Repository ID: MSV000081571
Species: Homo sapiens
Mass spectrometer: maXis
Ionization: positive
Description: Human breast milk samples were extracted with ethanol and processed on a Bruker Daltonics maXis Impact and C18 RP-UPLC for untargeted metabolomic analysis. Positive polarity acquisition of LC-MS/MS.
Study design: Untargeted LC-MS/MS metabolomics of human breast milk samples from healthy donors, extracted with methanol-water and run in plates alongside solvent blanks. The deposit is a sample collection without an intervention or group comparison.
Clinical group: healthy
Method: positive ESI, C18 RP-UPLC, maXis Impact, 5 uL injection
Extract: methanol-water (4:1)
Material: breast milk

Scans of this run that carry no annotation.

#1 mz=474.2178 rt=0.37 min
84.0442  2
85.0348  2
86.0974  41
87.1007  3
90.0539  2
91.0414  2
97.0285  3
109.0276  5
116.0405  2
116.0851  2
127.0350  6
129.0487  3
132.0770  5
132.1026  100
132.1385  3
133.0600  2
133.1066  11
145.0484  17
151.0385  2
152.0237  2
162.0312  2
163.0603  9
181.0773  2
183.0276  2
228.9774  2
250.1226  2
254.1091  2
258.1301  2

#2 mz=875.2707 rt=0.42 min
281.0648  1
353.0921  3
362.0967  100
363.0998  6
364.0955  2
533.1531  12
533.6567  5
534.1575  2

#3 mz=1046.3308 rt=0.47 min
163.0625  3
325.1125  6
326.1204  1
343.1246  6
344.1298  2
360.1555  2
362.0966  100
363.0983  10
364.0912  3
365.1070  22
366.1096  5
366.1487  1
533.1539  48
533.6555  25
534.1624  3
534.6594  2
535.1545  2
535.6583  2
702.2207  1

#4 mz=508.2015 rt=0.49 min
96.0425  3
107.0484  3
117.0213  3
120.0807  100
120.1350  2
121.0822  2
127.0402  14
128.0438  2
129.0570  2
131.0499  6
145.0494  5
149.0584  8
163.0598  9
164.0630  3
166.0334  3
166.0866  57
167.0643  3
167.0891  7
191.0397  10
192.0402  2
200.0394  4
264.0699  8
279.0369  4
293.0690  3
337.0967  3
362.0978  4
363.0761  2
365.1067  45

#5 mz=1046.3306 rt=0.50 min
145.0492  2
163.0599  5
325.1129  10
326.1167  1
343.1230  3
360.1438  1
361.1530  1
362.0962  100
363.0977  4
364.0924  2
365.1058  23
366.1146  2
533.1540  37
533.6544  20
534.1548  6
534.6658  1
535.1429  2
704.1976  1
704.7057  1
705.2205  1

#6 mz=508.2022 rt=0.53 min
85.0296  4
96.0589  4
103.0558  5
120.0807  100
121.0845  13
127.0380  14
145.0435  4
149.0640  8
163.0577  8
166.0865  68
167.0924  6
186.9525  4
191.0372  17
203.0546  4
204.0816  4
226.1103  4
263.0051  4
263.0670  5
264.0689  20
267.0394  4
277.0134  5
279.0481  5
281.0793  6
337.0979  5
362.1007  8
365.1076  64
366.1469  4
424.0786  4

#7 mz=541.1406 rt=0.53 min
97.0303  10
145.0549  10
174.9664  8
213.9766  7
216.9728  8
232.9945  9
234.9915  13
271.0461  19
272.0579  8
275.0034  15
277.0001  100
278.0080  12
281.0628  7
288.9969  8
292.0511  7
295.0141  20
300.9991  16
302.0703  7
307.0197  8
319.0098  7
321.0044  9
337.0180  22
361.0776  17
370.0785  8
379.0334  30
397.0425  61
415.0515  8
456.0503  8

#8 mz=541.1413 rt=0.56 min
85.0284  7
127.0406  15
163.0596  14
198.9658  12
216.9832  8
243.0631  6
275.0004  10
277.0033  100
278.0084  21
278.9971  7
280.0552  15
289.0034  8
295.0108  16
296.0146  6
300.9924  7
302.0108  7
319.0071  9
319.0374  6
331.0089  7
333.0202  8
337.0214  16
349.0203  7
361.0210  6
361.0814  8
365.1085  7
370.0809  7
379.0287  19
397.0420  31

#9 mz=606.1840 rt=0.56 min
123.0774  5
136.0680  7
191.0397  15
191.0907  6
192.0477  5
200.0442  8
201.0447  5
211.0331  6
246.0644  4
257.0645  5
261.0345  5
263.0656  11
264.0773  9
265.0693  7
266.0640  4
272.0666  16
281.0677  8
344.0894  6
353.0859  18
354.0837  8
360.9580  5
362.0945  100
363.0595  6
363.1043  9
365.1059  7
391.0482  4
435.1261  21
441.0917  4

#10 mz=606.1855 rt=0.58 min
127.0393  4
134.0412  6
182.0320  5
183.0306  3
191.0387  10
200.0475  12
218.0753  4
237.0210  4
242.0629  5
263.0665  4
263.1289  3
264.0665  39
272.0653  29
273.0734  4
281.0679  16
321.0445  7
323.0831  8
344.0870  15
345.1015  11
353.0907  8
354.0923  4
362.0969  100
365.1039  14
381.0870  5
428.0957  4
435.1310  30
436.1321  5
483.1099  4

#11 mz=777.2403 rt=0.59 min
123.1173  3
191.0405  4
263.0605  7
264.0718  11
273.0692  4
277.0005  5
277.0305  4
277.0778  3
277.9998  3
288.9953  4
332.0947  4
335.0129  4
353.0904  8
362.0948  100
363.0959  13
365.1053  5
379.0413  3
397.0422  14
417.0446  4
432.0771  5
433.0176  34
434.0161  4
435.0160  8
435.1267  68
436.1225  16
484.1157  3
589.1597  3
606.2059  3

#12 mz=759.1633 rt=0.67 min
171.0095  5
249.0236  4
261.0276  23
279.0420  34
280.0454  6
297.0454  5
321.0460  61
322.0546  18
366.0989  6
393.0761  4
417.0528  34
418.0550  10
419.0412  6
432.0972  4
435.0577  49
436.0632  5
437.0590  10
441.0967  6
483.1004  100
484.1038  21
485.1079  6
511.0782  4
539.0176  5
603.1519  24
604.1472  17
605.1503  5
615.0115  4
747.1450  4

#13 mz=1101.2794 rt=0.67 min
279.0453  6
321.0525  4
365.1106  7
366.1071  3
399.0813  3
417.0423  17
418.0486  3
435.0590  37
435.1561  3
436.0525  5
459.9915  4
467.0923  3
483.0987  19
483.3762  3
484.1068  6
543.1182  8
570.2056  3
603.1460  100
604.1456  24
663.1815  4
703.2386  3
723.1888  22
724.1733  7
759.1613  46
760.1627  22
760.5377  3
761.1692  17
762.1615  5

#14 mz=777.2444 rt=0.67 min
182.0343  9
264.0669  22
276.9998  38
281.0658  6
295.0145  7
305.0782  8
319.0411  7
337.0204  7
345.0881  8
353.0988  13
362.0967  100
365.1042  11
379.0313  11
381.0780  7
397.0453  8
398.0412  9
399.0450  6
415.0551  5
426.0954  6
433.0181  43
434.0205  11
435.0188  18
435.1233  94
436.1237  13
482.0424  5
547.1161  6
611.1389  5
696.0322  6

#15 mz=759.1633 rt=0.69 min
189.0075  6
195.0216  6
229.1170  5
245.0599  6
261.0297  18
279.0370  58
280.0430  6
297.0525  5
321.0511  47
323.0583  5
339.0430  6
343.0735  6
371.9922  6
373.1687  6
393.0692  11
394.1050  5
417.0461  65
417.3098  5
435.0573  34
436.0630  13
437.0540  25
483.1042  100
484.1003  13
493.0322  6
543.1119  8
603.1411  67
604.1444  18
713.1884  7

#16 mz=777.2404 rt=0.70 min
242.0542  7
258.9882  10
264.0673  20
272.0696  20
276.9995  18
295.9795  7
321.0515  8
337.0170  12
339.0233  12
353.0955  14
362.0963  49
363.0960  17
365.1083  12
372.0362  8
379.0289  10
384.0529  8
387.0827  10
397.0371  26
404.0457  7
415.0524  10
433.0212  54
434.0183  7
435.0164  26
435.1238  100
436.0167  9
436.1258  41
481.0018  9
483.1116  12

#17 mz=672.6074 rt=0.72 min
101.0224  6
182.0320  9
191.0356  10
200.0490  14
200.1094  6
219.0245  7
254.0535  13
263.0597  27
272.0648  28
279.0379  22
281.0676  14
314.0576  6
321.0447  28
322.0504  5
329.0367  7
344.0795  6
344.1062  9
352.0093  6
353.0889  49
362.0956  100
362.1384  6
365.1132  10
423.0790  6
448.9606  6
483.1081  7
486.0748  7
495.1211  6
622.0327  14

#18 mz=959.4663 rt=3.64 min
101.0722  2
143.1170  3
171.1158  2
183.1482  24
184.1564  2
189.1227  3
211.1442  16
212.1450  3
286.1768  100
287.1787  12
288.1789  3
302.1647  2
385.2419  3
386.2462  3
731.3354  2
788.1122  2
825.8896  2
830.3765  2
830.6365  2
834.8740  1
858.4111  6
858.6552  3
858.8957  4
859.0332  1
859.1663  2
859.3956  2

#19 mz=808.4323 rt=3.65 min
110.0721  34
136.0751  31
169.1327  60
183.1486  47
205.1176  45
211.1440  40
230.1135  34
252.1129  41
280.1673  70
282.1792  29
298.1812  27
365.2019  31
413.7323  33
426.2379  40
427.7095  67
448.2266  39
456.2719  34
467.2340  45
476.2348  53
476.7348  53
525.7714  42
567.2919  32
567.7902  28
572.3304  28
578.2665  61
691.3533  100
692.3517  42
729.4083  29

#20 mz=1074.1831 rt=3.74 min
169.1313  6
183.1484  16
189.1229  12
193.0662  4
199.0728  4
211.1434  26
286.1758  100
287.1818  14
315.1304  4
366.1559  4
385.2393  9
401.2395  5
533.2230  4
775.0095  4
807.6740  4
812.6925  6
825.3842  4
845.3942  5
898.5703  4
902.7490  4
939.7716  5
940.1036  6
940.4312  11
978.7957  6
979.1489  4
979.4503  9
987.5123  4
1074.1796  6

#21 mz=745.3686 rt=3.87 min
86.0969  8
175.0784  10
183.1504  38
184.1536  9
189.0891  7
189.1231  22
197.0558  8
203.0674  10
211.1438  39
212.1441  7
242.0757  7
260.0880  14
284.1624  16
286.1759  100
287.1773  19
343.1192  7
347.1274  7
355.0415  12
385.2411  14
398.1281  11
416.1407  9
516.2424  8
545.1943  8
595.1444  7
601.2946  7
622.8000  8
725.8058  7
743.0336  7

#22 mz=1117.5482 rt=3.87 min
183.1479  11
185.1577  6
189.1238  13
211.1390  11
286.1750  100
287.1786  13
333.0586  11
334.0608  6
385.2511  12
563.2044  7
668.2792  7
705.2634  5
719.8199  5
774.3467  9
820.2900  5
837.3981  5
850.3893  7
859.4114  8
868.9017  5
915.9271  8
916.4297  8
924.9261  11
925.9341  8
974.4652  22
974.9733  15
975.4639  14
1080.0458  6
1117.5438  14

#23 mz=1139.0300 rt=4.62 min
110.0734  14
169.1337  17
183.1482  91
185.1647  70
197.1262  19
205.1195  22
211.1435  69
213.1610  68
226.1177  72
310.2133  100
311.2142  26
354.1730  60
395.2986  23
396.2182  18
415.2559  14
423.2995  21
424.2995  18
426.2375  17
453.2443  59
454.2425  25
455.2509  13
552.3132  60
572.3242  16
583.3211  13
666.3552  17
682.3765  14
862.4786  17
1136.4309  12

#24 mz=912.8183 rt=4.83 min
101.0719  22
169.1341  27
183.1502  32
197.1292  28
198.1269  24
211.1434  30
226.1184  100
226.1508  17
227.1243  20
323.1708  48
325.1842  31
327.1624  28
354.1787  37
355.2350  25
426.2351  17
436.2569  37
437.2573  20
448.2388  18
470.2466  17
511.2901  19
604.8348  18
624.3664  26
637.3701  18
648.4439  17
696.4057  24
697.3661  23
862.4756  17
889.5288  18

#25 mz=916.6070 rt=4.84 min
86.0982  14
183.1506  40
198.1260  23
211.1407  27
226.1181  100
227.1748  21
228.1350  16
233.1285  14
243.1473  21
309.1595  15
323.1699  50
325.1812  16
354.1760  33
355.2388  15
436.2569  29
440.2539  14
448.2356  22
466.2450  14
511.2859  19
552.3176  24
598.3094  19
604.3341  14
624.3696  17
660.8710  16
697.3695  14
729.4028  16
812.4253  14
824.4732  16

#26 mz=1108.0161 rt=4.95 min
101.0754  8
110.0706  8
115.0896  8
138.0563  12
144.0639  9
169.1362  14
183.1500  24
198.1225  9
211.1392  9
226.1186  79
226.1549  8
227.1245  12
228.1287  9
231.1004  13
286.1357  12
323.1693  12
339.2079  11
345.1789  100
346.1781  16
388.1697  12
408.2636  10
436.2566  30
437.2566  12
453.2454  9
555.3073  8
598.2963  16
626.3777  9
780.4318  27

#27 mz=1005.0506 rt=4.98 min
101.0711  16
110.0679  15
126.0572  12
138.0540  12
183.1498  31
185.0918  22
198.1232  21
204.0918  18
211.1440  28
212.1423  15
226.1188  100
227.1191  21
245.1285  22
252.1064  12
305.1582  15
323.1725  24
339.2023  12
354.1749  14
366.1371  13
397.2296  13
436.2570  25
437.2601  12
511.2844  15
624.3828  22
713.4447  13
762.4379  15
807.4236  12
862.4711  14

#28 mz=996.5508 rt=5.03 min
110.0699  24
115.0856  15
138.0529  20
169.1304  15
183.1477  42
198.1247  26
200.1362  14
204.0855  22
211.1451  50
212.1429  15
217.1343  18
226.1195  100
227.1264  15
245.1266  16
323.1706  37
354.1799  24
366.1381  15
436.2571  38
453.2434  16
470.2388  17
507.2204  22
511.2881  17
533.3069  15
598.3038  25
624.3713  38
626.3870  18
632.3750  14
640.3691  16

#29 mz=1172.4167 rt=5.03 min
110.0721  18
129.1042  18
159.0919  18
183.1462  38
197.1275  21
198.1210  17
211.1438  40
212.0968  16
226.1173  100
226.1572  23
257.1308  22
309.1554  18
323.1712  21
325.1888  15
327.1729  22
339.2048  16
388.1605  25
436.2494  38
440.2600  19
507.2217  27
572.8358  16
598.2949  19
624.3687  19
640.3816  23
640.8869  28
862.4812  23
946.5162  19
1015.5590  17

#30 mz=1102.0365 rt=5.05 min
171.1476  24
183.1479  72
197.1299  24
198.1241  53
199.1448  24
204.0826  23
211.1439  99
226.1185  100
226.1533  17
227.1188  19
230.1139  19
260.1068  22
323.1706  38
327.1664  16
339.2053  17
354.1746  24
366.1489  18
436.2585  34
437.2703  20
453.2442  41
487.2325  18
507.2183  20
598.2909  22
625.3773  17
640.3650  18
729.3950  23
890.0244  20
1060.6340  18

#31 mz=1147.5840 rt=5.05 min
101.0720  14
169.1336  21
183.1487  27
198.1256  25
211.1433  29
212.1454  13
217.1332  15
226.1180  100
227.1189  20
268.1660  15
280.1626  17
323.1761  24
327.1643  32
339.2014  19
354.1790  14
410.2340  12
436.2612  34
453.2450  16
507.2195  13
511.2880  12
572.8174  13
598.2950  16
624.3715  17
663.4120  12
862.4749  17
905.4913  12
954.2162  12
1059.6212  13

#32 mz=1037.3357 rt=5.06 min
183.1479  45
197.1267  14
198.1242  25
211.1435  42
226.1192  100
226.1544  22
227.1148  22
245.1300  17
282.1830  17
318.1464  14
323.1700  21
327.1678  20
340.1676  17
342.1860  20
354.1782  23
408.2238  13
436.2568  25
453.2409  25
473.2418  12
511.2876  12
533.3149  16
566.3318  21
581.2929  13
598.3054  21
624.3713  21
677.3978  14
862.4835  12
933.5104  14

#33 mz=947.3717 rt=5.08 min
101.0725  11
110.0719  12
115.0862  13
120.0818  13
136.0752  24
183.1493  52
197.1277  13
198.1258  31
211.1448  41
217.1338  15
226.1182  100
227.1177  19
233.1281  18
261.1218  19
268.1693  15
323.1717  24
354.1774  16
410.2405  16
436.2535  21
437.2195  16
453.2433  15
480.3178  14
493.2751  12
507.2213  11
511.2846  16
677.3967  13
697.3688  12
776.4525  13

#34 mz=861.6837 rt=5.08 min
110.0718  22
169.1338  13
183.1480  43
197.1286  15
198.1223  11
211.1438  34
212.1408  16
217.1336  13
226.1198  100
226.1529  19
227.1205  12
228.1324  14
245.1273  14
323.1719  13
339.2003  11
354.1779  26
436.2509  13
444.2411  16
470.2419  11
507.2237  17
511.2895  12
574.8271  13
583.8325  13
598.3051  20
624.3680  15
640.3726  14
697.3674  14
753.4408  15

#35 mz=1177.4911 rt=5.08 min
101.0693  10
110.0720  11
183.1481  28
198.1216  25
200.1387  12
211.1450  20
226.1192  100
227.1228  10
240.1057  10
323.1721  28
341.1812  60
342.1839  17
436.2554  25
466.2379  10
470.2387  14
485.2934  11
511.2881  23
598.2988  22
624.3600  9
626.3791  13
640.3833  16
697.3663  10
862.4977  10
893.9807  9
905.4854  19
1016.0795  13
1016.3416  10
1059.6118  14

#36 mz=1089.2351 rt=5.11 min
129.0983  13
136.0736  16
169.1347  19
183.1486  49
211.1432  29
212.1458  18
226.1171  100
226.1572  16
227.1201  15
268.1637  16
323.1686  27
325.1847  13
327.1608  16
339.2026  19
340.1632  20
355.1816  15
367.2338  17
410.2409  20
436.2506  32
453.2465  29
480.3208  20
511.2887  15
578.3035  15
598.3102  18
624.3938  20
697.3812  16
816.6390  16
1059.6335  14

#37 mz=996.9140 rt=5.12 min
101.0720  13
183.1473  37
184.1525  12
198.1247  29
211.1439  45
226.1193  100
228.1333  16
245.1262  11
261.1284  12
309.1576  15
323.1710  32
324.2251  13
326.1796  13
327.1692  13
354.1776  26
355.1746  13
408.2661  12
436.2599  17
440.2630  10
448.2336  12
453.2465  23
578.2964  11
583.8394  12
624.3665  24
640.3707  14
697.3668  19
753.4373  13
862.4696  12

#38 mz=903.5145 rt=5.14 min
110.0705  12
115.0848  30
136.0738  17
183.1509  45
198.1229  11
211.1451  31
212.1436  19
226.1174  100
226.1573  11
227.1161  15
233.1307  12
245.1292  18
280.1656  14
282.1803  16
309.1593  11
323.1714  34
325.2256  12
336.1616  12
396.2298  12
436.2504  19
448.2299  13
453.2482  15
470.2404  11
508.2283  12
535.3701  12
697.3686  14
784.4280  11
789.4250  12

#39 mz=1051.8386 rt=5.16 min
155.1179  16
169.1329  26
183.1488  51
197.1273  16
198.1235  27
203.1225  25
207.1114  15
211.1434  40
226.1184  100
226.1531  15
227.1205  14
268.1620  14
298.1740  11
323.1719  24
327.1703  12
354.1770  28
367.2372  12
408.2646  12
422.2393  11
436.2548  26
437.2645  12
453.2383  15
511.2873  16
533.3072  14
598.2974  15
624.3697  26
697.3654  19
862.4742  17

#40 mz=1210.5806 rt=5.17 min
101.0683  20
183.1519  40
205.1241  12
211.1436  37
217.1336  19
226.1194  100
227.1215  15
260.1055  12
268.1680  28
310.2180  12
327.1639  12
354.1772  20
367.2245  12
399.2311  13
410.2422  22
436.2514  27
460.2062  12
473.2373  19
507.2275  13
511.2851  24
566.3185  13
570.2975  12
578.3051  20
598.2955  13
624.3816  15
777.4634  13
1143.6555  16
1144.6414  14

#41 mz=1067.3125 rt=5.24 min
101.0705  15
169.1311  17
183.1495  61
197.1274  19
198.1258  24
207.1126  15
211.1429  36
226.1196  100
226.1573  14
268.1654  15
282.1794  14
323.1698  42
327.1628  18
339.2021  15
354.1769  21
408.2624  14
410.2390  15
422.2397  12
436.2535  25
453.2447  22
470.2485  15
473.2415  13
507.2208  13
511.2861  14
566.3251  20
598.3101  16
624.3715  26
697.3821  13

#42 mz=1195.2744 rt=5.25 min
169.1318  13
183.1492  39
198.1225  23
211.1402  23
226.1178  100
227.1214  21
230.1132  15
260.1078  13
268.1286  19
268.1666  13
286.1431  15
298.1720  13
323.1715  44
327.1694  14
381.2096  35
399.2228  26
422.2457  13
436.2549  23
448.2227  15
453.2318  13
470.2401  16
511.2836  15
598.2960  16
624.3740  22
625.3812  17
933.5104  13
1143.6487  14
1144.6346  15

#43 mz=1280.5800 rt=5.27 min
169.0943  17
183.1495  33
211.1435  32
226.1168  100
226.1558  16
227.1248  31
260.1116  19
299.2072  16
323.1710  39
327.1679  17
342.1776  14
354.1788  17
365.2815  15
367.2381  27
408.2602  28
410.2355  26
436.2551  31
453.2426  15
454.2480  19
511.2826  17
566.3115  15
598.2991  20
691.3532  16
862.4711  21
911.5016  20
947.5428  15
1059.6100  18
1143.6228  27

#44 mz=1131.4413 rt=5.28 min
169.0962  31
169.1333  28
183.1479  58
198.1222  20
205.1172  23
211.1423  53
226.1180  100
227.1001  16
268.1655  42
282.1793  38
323.1675  31
327.1629  16
340.1667  33
344.1981  22
354.1750  24
367.2337  24
410.2389  40
436.2573  28
453.2488  31
550.3337  15
566.3256  30
578.2999  20
598.2939  22
599.3129  16
624.3663  33
683.3716  30
691.3839  16
911.4929  22

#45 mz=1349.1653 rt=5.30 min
183.1499  36
198.1265  14
207.1126  14
211.1424  23
226.1197  100
268.1643  26
282.1811  13
327.1627  14
340.1596  21
354.1849  15
363.1647  23
367.2348  22
408.2593  18
410.2423  28
422.2460  15
425.2463  14
436.2538  35
437.2625  17
453.2461  13
480.3153  17
511.2849  20
566.3279  15
567.3323  16
624.3736  17
911.4938  43
912.5040  16
1143.6385  15
1144.6617  14

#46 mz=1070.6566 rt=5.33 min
169.0953  14
169.1332  19
183.1473  67
197.1296  18
198.1266  17
211.1428  29
226.1183  100
226.1524  15
243.1465  16
245.1271  17
268.1664  14
282.1876  14
309.1495  14
323.1670  34
339.1984  17
340.1610  18
354.1765  23
422.2368  16
436.2556  38
453.2476  19
507.2303  15
511.2868  19
552.3205  13
598.3035  20
604.3252  15
624.3671  20
625.3743  14
697.3725  14

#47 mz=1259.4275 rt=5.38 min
169.0979  16
183.1491  24
211.1465  29
226.1196  100
226.1521  16
245.1316  15
268.1643  27
282.1855  15
323.1713  17
327.1652  19
340.1648  12
367.2328  26
410.2352  12
436.2539  33
453.2440  20
470.2502  14
480.3174  19
549.3405  15
550.3011  13
566.3242  24
578.3115  13
624.3761  21
846.4324  13
911.4993  28
912.4983  13
1059.6271  17
1060.6206  13
1143.6404  20

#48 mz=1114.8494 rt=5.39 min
169.0980  13
169.1335  25
183.1484  41
198.1232  25
207.1145  15
211.1437  31
212.1463  15
226.1192  100
233.1283  25
260.1070  15
268.1671  17
318.1430  14
323.1714  34
324.2314  13
339.2052  17
340.1676  20
354.1752  20
363.1668  18
367.2387  18
388.1664  13
410.2380  29
436.2534  28
453.2413  21
480.3162  16
549.3377  17
598.3058  14
887.4840  15
911.4918  14

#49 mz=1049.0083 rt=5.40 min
169.0956  14
169.1331  19
183.1486  44
197.1278  13
198.1225  16
207.1118  10
211.1443  25
226.1191  100
268.1660  16
282.1814  12
323.1711  16
327.1670  11
339.2002  10
340.1568  12
354.1740  15
367.2301  12
410.2400  13
436.2569  17
453.2473  14
465.2180  9
511.2886  11
566.3271  17
572.3201  11
578.2961  10
598.2990  9
624.3700  14
911.5034  10
912.5115  9

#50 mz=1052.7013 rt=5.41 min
169.0972  17
169.1348  12
183.1484  42
198.1256  21
207.1118  15
211.1439  43
226.1196  100
226.1548  13
227.1219  15
233.1305  19
268.1649  24
282.1796  21
323.1719  17
324.2249  12
327.1618  14
340.1747  15
363.1655  15
410.2363  15
436.2572  27
452.2833  13
453.2478  24
511.2892  19
549.3394  12
550.3025  16
566.3281  16
572.3259  12
578.2941  16
624.3690  19

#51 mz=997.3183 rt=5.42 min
183.1495  39
197.1274  18
198.1239  10
207.1148  15
211.1442  54
212.1417  14
217.1318  14
226.1187  100
227.1230  13
268.1636  26
323.1790  26
327.1662  14
339.2053  11
340.1593  19
354.1765  27
355.1765  11
410.2411  18
436.2530  27
437.2177  11
453.2465  27
465.2126  14
480.3190  10
511.2879  13
565.3048  12
598.2997  12
624.3710  22
889.5437  11
911.4971  18
